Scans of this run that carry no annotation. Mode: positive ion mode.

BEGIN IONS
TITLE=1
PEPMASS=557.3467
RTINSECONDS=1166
105.069 91
119.091 41
121.065 77
136.058 54
141.112 84
257.099 39
312.269 38
327.103 61
329.228 54
334.174 39
342.087 43
353.228 48
355.282 45
366.214 52
373.144 47
397.264 42
411.187 43
412.120 61
414.184 42
415.220 64
416.220 48
423.318 54
456.245 100
476.336 43
521.433 71
540.168 66
555.073 44
555.453 83
END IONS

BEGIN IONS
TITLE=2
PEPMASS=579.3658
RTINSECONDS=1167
91.045 27
105.063 52
118.089 32
259.106 36
271.073 30
305.934 27
307.227 26
342.127 29
343.076 42
345.033 30
355.241 29
378.122 28
380.081 28
390.124 56
397.297 44
406.117 36
415.234 33
437.176 31
447.102 48
462.096 28
464.163 29
468.077 33
527.377 27
534.206 31
560.397 32
576.208 33
577.384 83
579.357 100
END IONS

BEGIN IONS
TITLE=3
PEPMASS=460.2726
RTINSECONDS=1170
91.052 19
105.069 15
107.084 51
116.011 6
119.081 100
120.078 13
135.087 14
276.110 8
281.137 33
293.190 7
297.094 6
299.107 9
317.205 7
348.118 9
356.262 7
362.090 8
413.257 25
414.327 11
415.211 71
416.212 26
417.210 7
425.311 8
426.279 7
428.296 6
442.251 7
444.272 7
457.311 6
458.233 6
END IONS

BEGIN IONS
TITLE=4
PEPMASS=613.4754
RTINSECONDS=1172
121.050 1
271.222 2
279.238 1
287.235 2
289.228 23
290.232 6
305.226 3
306.231 1
307.070 1
307.240 100
308.239 18
309.240 4
349.260 2
511.134 1
576.308 1
611.397 1
END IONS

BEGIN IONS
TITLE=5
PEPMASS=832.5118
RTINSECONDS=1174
105.066 38
106.070 20
307.240 43
311.230 12
329.196 12
332.136 11
354.233 16
360.130 25
383.148 13
386.229 12
395.141 18
399.182 20
415.218 14
439.228 14
442.221 27
443.224 38
444.336 15
445.252 30
446.245 13
459.298 15
511.199 12
528.175 13
534.302 22
610.263 12
815.465 21
816.503 37
817.487 14
832.509 100
END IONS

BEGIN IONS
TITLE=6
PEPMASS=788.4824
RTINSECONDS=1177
93.070 5
103.050 4
105.068 19
121.070 13
126.024 5
285.147 4
307.255 10
314.127 5
335.222 6
339.202 4
343.197 5
355.220 7
360.134 6
397.247 5
398.145 6
400.240 5
416.217 5
439.194 4
441.319 7
445.242 5
483.245 11
485.203 6
577.333 4
603.531 14
771.457 30
772.459 22
773.488 5
788.488 100
END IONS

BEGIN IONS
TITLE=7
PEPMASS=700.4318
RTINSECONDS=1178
105.068 19
106.081 4
121.064 11
269.162 6
283.158 5
289.231 10
290.222 3
307.231 19
308.245 8
309.180 6
313.189 11
327.201 3
353.227 6
381.211 3
385.221 4
397.239 8
410.172 4
445.266 4
446.267 4
489.271 4
533.334 3
548.166 3
579.339 6
683.400 55
684.411 15
685.401 4
698.490 5
700.426 100
END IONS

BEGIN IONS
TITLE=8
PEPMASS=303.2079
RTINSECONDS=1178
91.045 8
92.049 4
105.061 5
107.081 22
108.090 4
109.099 22
111.076 3
117.056 3
144.048 3
155.043 3
239.293 3
256.088 3
257.086 5
258.109 3
260.141 3
267.159 3
268.090 8
269.201 3
277.225 3
279.079 3
284.112 5
285.040 5
285.199 100
286.059 3
286.197 33
287.215 47
301.118 11
303.205 35
END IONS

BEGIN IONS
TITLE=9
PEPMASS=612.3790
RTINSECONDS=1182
105.068 81
121.063 23
269.156 16
277.123 8
287.228 15
289.226 9
290.232 9
303.215 13
305.226 8
307.245 41
313.180 9
315.153 9
325.186 8
327.188 15
350.077 7
399.172 10
401.223 7
445.252 7
449.258 7
463.311 8
491.286 23
492.272 9
577.364 9
595.342 100
596.353 39
597.330 18
610.342 12
612.370 51
END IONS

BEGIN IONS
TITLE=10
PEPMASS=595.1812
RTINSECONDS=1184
271.167 24
288.255 33
289.234 37
290.107 26
305.110 24
307.237 46
308.244 23
310.238 32
330.174 21
339.289 21
356.139 71
371.134 28
384.152 34
385.151 42
400.148 37
414.176 27
418.225 19
427.149 26
431.130 47
432.133 22
435.230 20
449.147 20
450.128 79
458.173 19
478.119 100
519.178 56
547.194 79
548.192 27
END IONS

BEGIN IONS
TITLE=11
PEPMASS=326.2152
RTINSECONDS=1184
91.049 12
95.076 39
98.977 10
103.053 13
105.061 37
107.079 39
108.041 100
109.101 79
113.062 10
116.050 13
121.100 13
123.042 13
124.087 10
138.088 11
146.105 14
147.170 14
262.213 42
263.221 30
273.147 12
275.189 12
282.263 14
285.072 11
291.196 28
293.205 16
308.204 11
309.201 14
319.163 11
324.281 17
END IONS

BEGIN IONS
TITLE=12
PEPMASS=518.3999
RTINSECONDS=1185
96.037 4
98.093 10
259.121 2
266.137 2
270.153 2
289.214 2
291.198 2
327.283 3
359.109 2
360.117 2
364.299 4
365.299 2
380.329 40
381.330 15
382.348 41
383.353 12
384.321 2
395.150 3
416.136 2
437.333 5
455.339 2
463.291 4
467.245 2
475.285 2
499.289 2
502.313 3
516.385 100
518.393 59
END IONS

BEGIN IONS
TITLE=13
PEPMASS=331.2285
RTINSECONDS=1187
91.046 10
95.079 22
102.050 2
103.051 3
105.064 6
107.081 8
109.095 17
111.027 3
115.054 2
117.054 2
119.021 3
119.087 4
120.062 2
121.094 2
135.110 4
277.205 4
279.152 2
279.216 4
285.164 2
295.217 6
297.191 5
311.201 2
313.040 4
313.221 100
314.223 26
315.220 5
315.284 5
329.196 6
END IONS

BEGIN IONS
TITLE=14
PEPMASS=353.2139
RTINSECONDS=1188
91.046 26
93.074 28
105.107 28
107.077 32
108.083 28
113.060 28
119.074 35
121.048 26
149.113 28
271.128 26
277.103 67
286.096 100
287.196 29
289.350 53
298.262 26
299.247 30
301.205 88
307.242 81
308.229 48
310.107 29
317.206 54
319.219 42
320.221 26
324.102 28
335.252 36
336.270 46
337.257 27
351.246 37
END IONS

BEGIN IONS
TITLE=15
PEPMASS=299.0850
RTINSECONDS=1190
91.053 2
97.006 2
97.059 2
101.033 2
102.932 1
105.063 3
106.065 1
107.000 1
107.093 3
117.052 1
118.069 1
123.075 4
126.073 2
128.036 2
131.075 2
144.037 2
146.035 1
253.057 4
253.149 2
257.125 1
270.162 2
271.082 13
271.230 1
272.080 5
281.226 1
282.082 2
295.744 2
299.084 100
END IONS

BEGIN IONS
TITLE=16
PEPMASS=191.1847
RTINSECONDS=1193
91.050 51
93.055 16
96.993 10
102.946 5
103.052 23
104.055 16
105.062 100
107.078 37
122.090 15
131.092 12
134.069 9
135.125 19
143.980 12
147.074 7
END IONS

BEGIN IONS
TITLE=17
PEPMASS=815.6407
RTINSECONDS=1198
145.094 6
254.189 7
266.125 18
267.138 10
280.143 24
281.150 11
321.125 10
326.154 11
339.192 6
351.298 22
355.259 10
357.291 12
369.314 71
370.326 31
371.348 9
373.296 7
387.322 100
388.326 48
389.335 15
405.330 11
406.262 10
406.351 8
407.345 7
424.130 8
425.222 91
426.216 35
426.316 23
427.227 11
END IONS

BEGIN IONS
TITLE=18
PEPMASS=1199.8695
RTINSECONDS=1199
413.260 3
414.270 1
414.963 1
415.281 100
416.285 27
417.283 3
433.293 4
456.308 6
457.315 2
805.531 2
807.573 38
808.574 20
808.854 1
809.573 6
810.598 1
END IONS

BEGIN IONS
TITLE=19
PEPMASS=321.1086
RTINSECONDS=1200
103.049 2
116.044 2
117.053 5
128.046 11
129.054 8
130.066 8
131.072 1
144.082 1
146.059 4
161.042 1
217.088 3
218.112 2
243.081 2
244.096 1
245.108 41
246.117 39
247.118 10
248.124 1
261.137 5
273.102 57
274.103 14
275.107 2
291.114 15
292.107 3
293.108 24
294.115 7
295.119 2
321.105 100
END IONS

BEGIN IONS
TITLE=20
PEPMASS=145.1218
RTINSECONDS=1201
92.096 11
112.011 32
113.024 100
113.946 12
128.022 42
END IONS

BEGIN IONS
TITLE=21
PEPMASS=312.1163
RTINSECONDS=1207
95.076 1
104.999 1
107.058 1
107.109 1
113.027 1
120.064 1
128.029 1
140.047 14
141.055 1
143.073 1
144.038 1
147.049 1
167.063 7
168.060 2
185.076 2
188.777 1
213.076 1
265.163 2
266.180 3
269.273 1
270.289 1
276.198 1
282.153 1
296.160 1
306.153 1
310.162 1
310.289 1
312.114 100
END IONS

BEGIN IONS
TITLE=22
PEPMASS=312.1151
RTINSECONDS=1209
107.068 1
108.078 1
111.108 1
114.035 1
121.060 1
127.041 1
130.049 1
133.048 1
140.043 14
141.054 2
142.077 1
166.050 1
167.064 8
169.218 1
185.087 1
254.005 1
257.099 1
259.082 1
261.196 1
264.128 1
265.194 1
266.187 1
268.259 1
277.224 1
294.238 1
295.217 1
310.320 1
312.111 100
END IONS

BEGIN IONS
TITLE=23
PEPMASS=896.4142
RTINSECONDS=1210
310.120 55
312.126 67
345.183 92
356.107 57
369.320 79
390.301 52
407.317 75
415.180 64
431.176 100
432.199 77
446.259 52
459.274 51
460.325 73
462.116 56
468.343 51
469.746 53
477.278 51
501.261 57
518.243 53
539.211 75
557.202 56
584.072 55
603.254 92
603.633 53
604.315 87
710.327 68
765.175 51
882.415 57
END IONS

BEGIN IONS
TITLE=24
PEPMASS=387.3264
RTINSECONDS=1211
95.080 28
105.060 16
111.036 31
123.017 12
255.192 15
293.252 20
294.325 17
299.196 13
305.238 16
306.002 14
314.134 15
324.149 12
328.198 12
335.296 12
338.262 13
340.293 15
341.275 17
342.081 20
350.279 15
351.286 29
352.312 12
353.319 24
369.300 100
370.116 12
370.315 45
371.258 20
372.182 17
385.213 28
END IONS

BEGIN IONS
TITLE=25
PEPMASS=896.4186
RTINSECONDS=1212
258.149 48
321.072 41
363.139 56
384.169 41
422.276 40
423.216 40
426.363 42
432.206 69
439.143 43
448.159 44
456.194 43
469.243 54
471.172 64
475.278 47
477.315 45
517.195 47
517.407 52
518.218 100
519.217 43
536.236 43
557.194 62
588.104 52
604.279 83
623.291 44
690.281 62
863.512 47
881.361 42
882.373 53
END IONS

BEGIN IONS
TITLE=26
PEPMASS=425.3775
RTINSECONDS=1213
110.085 2
111.054 2
125.102 6
269.109 2
280.137 21
281.145 5
282.154 2
284.153 2
289.047 2
290.109 2
297.186 2
308.136 12
309.107 2
311.113 2
338.149 2
355.266 4
362.366 2
368.103 2
371.247 3
373.275 2
388.252 2
389.239 2
392.171 2
400.077 2
407.315 3
409.367 2
423.245 3
425.371 100
END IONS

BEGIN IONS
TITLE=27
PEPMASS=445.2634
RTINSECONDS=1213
53.922 25
95.039 23
107.094 26
120.040 28
130.069 25
253.071 24
256.101 25
277.217 36
285.165 28
287.100 85
303.256 24
309.199 30
311.203 28
326.127 24
347.334 38
348.130 27
350.086 53
351.187 28
381.112 39
384.250 30
386.096 29
406.086 41
407.115 26
409.268 79
425.327 39
426.319 53
431.120 37
443.241 100
END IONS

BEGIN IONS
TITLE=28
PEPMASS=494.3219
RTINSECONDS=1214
125.001 28
133.092 34
294.093 19
328.106 19
338.196 18
343.270 26
351.170 22
355.264 19
356.187 100
357.221 33
357.332 26
374.195 46
387.335 20
395.281 21
396.121 22
397.298 23
399.146 19
414.305 66
415.310 28
421.333 38
434.798 21
449.267 22
455.147 22
457.353 19
476.330 20
477.274 19
478.232 18
492.257 23
END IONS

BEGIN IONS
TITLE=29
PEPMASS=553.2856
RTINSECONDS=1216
145.101 5
258.116 5
269.203 8
321.108 6
377.271 6
383.196 6
389.098 5
392.162 5
395.166 6
395.285 24
397.067 6
401.287 5
406.088 8
413.291 7
414.309 7
415.280 6
427.181 6
435.094 6
437.233 8
451.284 10
475.135 10
493.264 100
494.265 52
495.259 11
521.145 5
536.266 7
551.319 12
551.448 7
END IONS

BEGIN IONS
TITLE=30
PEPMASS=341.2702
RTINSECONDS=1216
93.045 22
94.052 17
95.081 47
98.008 18
100.072 19
103.048 16
107.060 82
116.103 25
254.121 20
267.188 20
269.146 15
283.148 16
289.198 23
295.048 25
296.163 22
296.300 100
297.300 61
298.292 39
301.050 23
301.987 23
305.146 40
306.242 19
321.171 16
323.183 15
324.233 22
327.065 21
339.116 65
339.277 19
END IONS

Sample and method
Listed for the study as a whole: Salinispora, Pseudomonas stutzeri, Pseudomonas plecoglossicida, Bacillus velezensis
Instrument: micrOTOF-Q II
Study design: Marine bacterial isolates were grown in A1 liquid medium and extracted with ethyl acetate for molecular networking. The runs cover different isolates plus a medium control.
Preparation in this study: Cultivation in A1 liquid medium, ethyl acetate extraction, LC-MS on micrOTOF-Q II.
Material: culture extract
Extract: ethyl acetate
Medium: A1 liquid medium
Data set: Dataset Creation from GNPS Molcular Networking - LOTE03
